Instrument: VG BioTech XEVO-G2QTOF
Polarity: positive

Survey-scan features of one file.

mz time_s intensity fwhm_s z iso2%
251.140 59 5.0e2 7 - -
294.198 59 1.6e2 8 - -
117.052 59 1.2e2 10 - -
664.118 60 3.7e2 6 - -
561.039 60 3.3e2 8 - -
264.024 60 1.9e2 9 - -
247.042 61 2.9e2 7 - -
147.080 61 2.8e2 6 - -
158.081 61 1.8e2 8 - -
260.998 61 1.7e2 10 - -
222.076 61 1.5e2 7 - -
174.118 63 1.4e2 4 - -
502.984 63 1.3e2 7 - -
495.017 64 3.2e2 7 - -
275.995 64 2.3e2 7 - -
287.015 64 2.1e2 2 - -
202.071 64 1.6e2 10 - -
143.034 64 5.8e2 17 - -
131.035 64 3.3e2 13 - -
109.031 64 1.9e2 8 - -
592.991 64 1.4e2 8 - -
265.015 64 1.3e2 8 - -
172.061 65 2.8e2 10 - -
129.018 65 4.0e2 16 - -
171.029 66 4.0e2 5 - -
172.064 66 2.9e2 3 - -
230.990 66 2.6e2 11 - -
247.036 66 1.8e2 9 - -
193.932 66 1.5e2 3 - -
102.093 66 1.4e2 2 - -
175.024 66 3.7e2 3 - -
307.094 66 2.8e2 4 - -
207.048 66 2.2e2 3 - -
229.150 66 2.0e2 2 - -
113.023 66 1.5e2 10 - -
361.050 66 1.3e2 2 - -
277.072 66 1.2e2 3 - -
131.071 66 1.2e2 9 - -
251.072 67 4.3e2 3 - -
335.069 67 2.2e2 2 - -
273.001 67 1.7e2 4 - -
361.055 67 1.4e2 7 - -
140.108 67 1.2e2 5 - -
169.013 67 1.8e2 10 - -
172.098 67 1.7e2 3 - -
128.069 67 1.6e2 1 - -
197.010 67 1.5e2 2 - -
89.023 67 1.5e2 11 - -
241.151 68 1.5e2 2 - -
147.063 68 1.3e2 5 - -
277.026 68 2.5e2 3 - -
193.928 68 3.4e2 3 - -
161.042 68 2.7e2 16 - -
204.083 68 2.7e2 6 - -
352.135 68 2.4e2 4 - -
217.116 68 2.2e2 4 - -
172.977 68 2.1e2 7 - -
179.051 68 2.0e2 6 - -
162.072 68 1.7e2 5 - -
146.164 68 1.4e2 2 - -
146.044 68 1.2e2 4 - -
305.029 68 2.0e2 5 - -
99.043 68 1.2e2 4 - -
139.040 69 1.9e2 5 - -
172.973 69 1.9e2 6 - -
351.072 69 1.2e2 2 - -
263.010 69 3.1e2 3 - -
381.072 69 2.6e2 3 - -
150.058 69 1.5e2 2 - -
146.081 69 2.9e2 6 - -
247.045 69 2.7e2 3 - -
199.108 69 1.9e2 1 - -
337.080 69 1.7e2 6 - -
251.070 70 3.3e2 4 - -
147.068 70 1.6e2 4 - -
233.061 70 1.3e2 3 - -
202.181 70 2.2e2 4 - -
243.142 70 1.2e2 4 - -
344.091 70 2.8e2 5 - -
358.941 70 1.2e2 5 - -
115.040 72 3.7e2 6 - -
128.950 72 2.7e2 3 - -
274.090 72 1.8e2 4 - -
113.025 72 1.5e2 6 - -
162.076 72 3.0e2 6 - -
175.023 73 2.8e2 2 - -
128.070 73 2.3e2 3 - -
128.109 73 1.9e2 4 - -
259.959 73 1.9e2 4 - -
200.161 73 1.7e2 3 - -
162.079 73 1.8e2 4 - -
186.955 73 1.7e2 6 - -
72.081 73 1.4e2 5 - -
133.051 73 2.1e2 1 - -
275.067 73 1.4e2 2 - -
229.155 73 1.4e2 3 - -
405.010 73 4.4e2 5 - -
144.099 73 1.9e2 2 - -
261.038 73 4.3e2 4 - -
277.031 73 2.7e2 4 - -
113.963 73 2.0e2 1 - -
111.042 73 1.5e2 5 - -
279.051 73 1.3e2 3 - -
263.049 74 2.2e2 1 - -
145.049 74 2.3e2 6 - -
158.047 74 1.4e2 1 - -
133.047 74 1.6e2 1 - -
152.055 74 1.5e2 3 - -
110.008 74 1.4e2 3 - -
129.013 74 1.4e2 3 - -
200.165 74 1.3e2 3 - -
305.026 74 1.3e2 4 - -
381.088 74 2.4e2 2 - -
130.088 74 2.3e2 2 - -
131.123 74 2.2e2 3 - -
138.054 74 1.2e2 2 - -
131.126 75 2.1e2 3 - -
247.040 75 1.4e2 3 - -
186.074 75 1.3e2 4 - -
118.941 75 1.9e2 3 - -
259.963 75 1.5e2 1 - -
172.067 75 1.2e2 2 - -
215.140 75 1.2e2 2 - -
146.117 75 3.2e2 3 - -
144.101 75 1.7e2 2 - -
143.955 75 1.4e2 2 - -
147.074 75 1.2e2 10 - -
115.036 75 2.6e2 2 - -
161.046 75 1.8e2 3 - -
199.153 75 1.7e2 2 - -
187.914 75 1.5e2 1 - -
230.991 75 1.4e2 4 - -
146.091 76 5.4e2 3 - -
241.153 76 1.6e2 7 - -
135.945 76 3.3e2 3 - -
193.931 76 2.3e2 3 - -
307.079 76 1.3e2 1 - -
187.908 76 1.2e2 2 - -
109.030 76 2.2e2 3 - -
263.022 76 3.1e2 2 - -
101.023 76 2.3e2 3 - -
222.095 76 1.8e2 2 - -
131.033 77 1.9e2 2 - -
350.141 77 1.2e2 3 - -
352.043 77 3.5e2 5 - -
172.098 77 2.4e2 3 - -
259.960 77 2.4e2 1 - -
119.070 77 1.8e2 2 - -
344.086 77 1.6e2 5 - -
285.122 77 1.6e2 3 - -
160.060 77 5.5e2 3 1 -
101.058 77 2.9e2 2 - -
607.208 77 2.4e2 3 1 -
85.028 77 1.8e2 7 - -
299.134 77 1.6e2 3 - -
161.094 77 1.4e2 2 - -
289.086 77 1.4e2 3 - -
451.020 77 1.4e2 4 - -
137.079 77 1.4e2 3 - -
177.032 77 1.2e2 2 - -
337.089 78 5.5e2 3 - -
145.052 78 1.4e2 4 - -
149.932 78 1.2e2 2 - -
97.028 78 3.4e2 6 - -
172.059 78 2.8e2 7 - -
176.090 78 2.4e2 3 - -
153.073 78 2.2e2 2 - -
405.015 78 1.9e2 3 - -
109.026 78 1.5e2 3 - -
111.045 78 1.2e2 3 - -
335.071 79 4.8e2 6 1 -
142.084 79 1.8e2 6 - -
141.017 79 1.8e2 5 - -
70.064 79 1.7e2 5 - -
187.060 79 1.6e2 1 - -
142.122 79 4.5e2 5 - -
188.095 79 5.5e2 3 - -
115.036 79 2.3e2 4 - -
277.028 79 2.3e2 3 - -
377.050 79 1.9e2 3 - -
146.165 79 1.6e2 9 - -
175.027 79 1.4e2 4 - -
261.028 79 1.4e2 3 - -
139.002 79 1.2e2 5 - -
219.134 80 3.3e2 3 - -
113.962 80 2.3e2 4 - -
202.181 80 2.2e2 5 - -
161.041 80 1.2e2 6 - -
150.060 81 4.0e2 4 - -
188.128 81 3.2e2 6 - -
133.033 81 3.0e2 3 - -
162.026 81 1.6e2 3 - -
344.134 82 5.4e2 3 1 -
150.056 82 3.7e2 4 - -
153.125 82 1.7e2 3 - -
117.934 82 1.5e2 6 - -
259.959 82 1.2e2 5 - -
183.068 82 3.1e2 3 - -
193.927 82 2.1e2 4 - -
211.066 82 1.5e2 5 - -
